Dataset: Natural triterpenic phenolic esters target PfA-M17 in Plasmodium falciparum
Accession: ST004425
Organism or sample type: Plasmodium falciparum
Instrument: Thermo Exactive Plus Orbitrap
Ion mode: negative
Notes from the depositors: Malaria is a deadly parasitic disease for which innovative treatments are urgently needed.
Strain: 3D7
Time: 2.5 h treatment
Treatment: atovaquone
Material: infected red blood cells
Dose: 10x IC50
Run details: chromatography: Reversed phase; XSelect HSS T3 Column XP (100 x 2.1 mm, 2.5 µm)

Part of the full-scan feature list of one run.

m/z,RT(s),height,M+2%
96.996,376,1.5e6,-
96.983,376,6.4e5,-
140.976,376,2.2e6,-
174.956,376,6.0e5,-
98.974,377,3.8e6,-
196.894,377,1.9e6,-
292.916,377,1.3e6,-
176.932,377,1.1e6,-
194.966,378,5.9e5,-
116.928,378,3.6e6,-
158.925,378,1.4e6,-
292.915,378,1.2e6,-
194.871,380,6.1e5,-
116.929,381,3.5e6,-
158.925,381,1.7e6,-
194.967,381,6.2e5,-
194.927,381,6.0e5,-
262.048,382,4.0e6,2
140.976,384,2.6e6,-
98.974,385,4.3e6,-
178.940,385,1.2e6,-
196.950,385,3.9e6,-
292.915,385,1.8e6,-
176.933,385,1.6e6,-
156.990,386,4.2e6,-
158.925,386,1.7e6,-
176.932,386,1.2e6,-
139.980,386,6.3e5,-
176.939,386,1.1e6,-
196.950,389,4.4e6,-
164.072,389,3.4e6,-
140.976,389,2.9e6,-
684.830,389,1.3e6,-
586.854,390,4.2e6,-
158.925,390,1.9e6,-
178.940,390,1.2e6,-
98.974,390,5.0e6,-
194.927,390,7.8e5,-
194.870,390,6.4e5,-
194.967,390,5.7e5,-
194.974,390,5.1e5,-
196.894,392,1.6e6,-
119.035,394,1.3e6,21
98.974,394,4.7e6,-
140.976,394,3.3e6,-
139.980,394,8.4e5,-
141.092,396,7.2e5,-
194.926,396,6.6e5,-
116.928,397,2.9e6,-
96.943,397,1.6e6,-
96.959,397,1.1e6,-
132.946,397,6.4e5,-
156.990,397,4.0e6,-
96.960,397,1.1e6,-
96.979,397,1.0e6,-
87.045,398,5.0e6,-
140.976,398,3.2e6,-
292.916,398,1.7e6,-
122.966,398,1.0e6,-
194.871,398,7.7e5,-
139.980,398,7.1e5,-
194.950,400,5.4e6,-
156.990,400,4.0e6,-
140.976,400,3.4e6,-
96.972,401,4.7e6,-
194.942,401,3.5e6,-
96.972,401,1.4e6,-
194.953,401,8.0e5,-
195.020,401,7.2e5,-
292.934,401,6.1e5,-
292.932,401,1.7e6,-
194.952,401,1.5e6,-
98.974,402,4.4e6,-
345.070,403,1.2e6,-
531.126,403,5.4e5,-
178.940,404,1.1e6,-
292.916,405,1.7e6,-
195.950,405,9.6e5,-
293.927,405,7.4e5,-
196.950,405,5.1e6,-
119.035,405,1.3e6,-
139.980,405,9.1e5,-
247.093,406,2.1e6,-
392.904,406,1.3e6,-
195.021,406,8.0e5,-
194.942,406,4.6e6,-
158.925,407,9.1e5,-
122.966,408,1.1e6,-
294.927,409,3.9e6,-
140.976,409,3.5e6,-
116.928,410,2.4e6,-
158.925,411,8.9e5,-
194.927,411,5.6e5,-
194.942,412,4.4e6,-
292.916,412,1.8e6,-
176.933,412,1.2e6,-
292.930,412,1.7e6,-
176.939,412,9.6e5,-
194.872,412,8.5e5,-
156.990,413,3.1e6,-
176.056,413,6.5e5,-
98.974,414,3.5e6,-
116.928,414,2.5e6,-
194.951,414,4.4e6,-
423.092,414,1.5e6,-
176.940,414,1.1e6,-
195.020,414,7.9e5,-
156.991,415,2.8e6,-
429.058,415,1.3e6,-
325.115,415,1.1e6,-
194.927,417,8.5e5,-
194.966,417,5.9e5,-
116.928,417,2.6e6,-
116.928,418,2.3e6,-
158.925,418,7.5e5,-
194.942,419,3.2e6,-
196.894,419,1.4e6,-
292.916,419,1.4e6,-
178.940,419,8.7e5,-
176.932,419,8.0e5,-
481.091,420,6.2e5,-
194.927,421,5.1e5,-
194.942,421,2.8e6,-
178.940,421,8.1e5,-
96.943,422,1.2e6,-
220.943,422,9.9e5,-
130.944,422,7.9e5,-
206.085,423,9.9e5,-
358.003,423,7.5e5,-
194.872,423,6.1e5,-
194.942,424,2.7e6,-
116.929,424,2.2e6,-
454.976,425,5.0e6,-
196.894,425,1.6e6,-
552.953,425,1.0e6,-
216.928,426,1.2e6,-
122.966,426,8.4e5,-
130.944,426,7.7e5,-
141.017,428,1.2e6,-
156.990,429,1.7e6,-
122.966,430,9.7e5,-
220.943,432,1.2e6,-
160.935,432,7.6e5,-
96.996,432,6.5e5,-
216.928,432,1.7e6,-
119.035,432,1.2e6,-
141.017,433,1.5e6,-
140.976,433,3.4e6,-
141.092,433,6.5e5,-
178.940,433,5.2e5,-
194.942,434,1.6e6,-
130.944,434,9.6e5,-
141.017,436,1.5e6,-
96.996,436,6.3e5,-
119.035,437,1.3e6,-
220.943,437,1.2e6,-
194.942,437,1.9e6,-
116.929,438,1.7e6,-
122.966,438,1.3e6,-
160.935,438,8.3e5,-
174.947,438,7.5e5,-
119.035,439,1.4e6,-
216.928,440,2.1e6,-
196.894,440,1.8e6,-
220.943,440,1.4e6,-
122.966,441,1.3e6,-
292.916,441,8.6e5,-
103.040,441,7.7e5,-
96.996,441,5.7e5,-
96.971,443,1.6e6,-
140.977,443,3.8e6,-
178.972,443,2.7e6,-
96.968,443,1.9e6,-
196.894,443,1.6e6,-
139.980,443,8.7e5,-
510.859,443,7.9e5,-
216.928,444,2.3e6,-
412.882,444,1.3e6,-
140.976,444,3.8e6,-
141.017,444,2.1e6,-
217.003,444,6.0e5,-
314.905,445,1.4e6,-
116.929,445,1.3e6,-
196.894,446,1.3e6,-
103.040,447,1.1e6,-
174.947,447,8.5e5,-
139.980,448,8.3e5,-
286.166,448,5.2e5,-
245.043,449,3.1e6,2
372.081,449,6.6e5,-
304.230,449,8.3e5,-
274.104,450,1.9e6,-
484.987,450,9.8e5,-
177.040,450,7.1e5,-
236.077,450,6.0e5,-
387.010,451,4.5e6,3
116.928,451,2.3e6,-
103.040,451,1.7e6,-
130.944,451,1.1e6,-
89.024,451,8.8e5,-
